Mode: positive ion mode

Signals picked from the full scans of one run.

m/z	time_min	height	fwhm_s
622.307	4.57	5.8e4	6
608.379	4.57	4.8e4	7
207.102	4.57	3.5e4	13
723.226	4.57	3.4e4	7
1258.608	4.57	2.9e4	7
270.254	4.59	7.4e4	8
219.102	4.59	7.0e4	10
229.589	4.59	5.3e4	8
668.276	4.59	2.9e4	8
218.102	4.59	2.8e4	5
629.257	4.59	2.7e4	7
490.192	4.59	2.6e4	7
861.420	4.61	7.5e4	5
252.087	4.61	6.4e4	7
877.395	4.61	4.9e4	4
235.181	4.61	2.9e4	7
513.137	4.62	2.8e5	7
682.255	4.62	9.5e4	8
605.238	4.62	8.2e4	7
857.418	4.62	7.1e4	12
351.203	4.62	4.7e4	6
466.301	4.62	3.7e4	10
158.154	4.62	2.7e4	18
497.163	4.64	2.1e5	7
439.158	4.64	1.7e5	8
459.216	4.64	1.2e5	7
495.427	4.64	7.5e4	9
651.406	4.64	4.0e4	6
136.512	4.66	2.7e5	7
422.853	4.66	2.3e5	7
136.623	4.66	1.7e5	7
367.343	4.66	1.2e5	9
258.206	4.66	7.4e4	6
294.254	4.66	6.6e4	7
136.735	4.66	5.6e4	6
641.257	4.66	5.1e4	8
405.116	4.66	3.7e4	7
428.177	4.66	3.4e4	6
1266.553	4.66	3.4e4	10
934.501	4.66	2.8e4	17
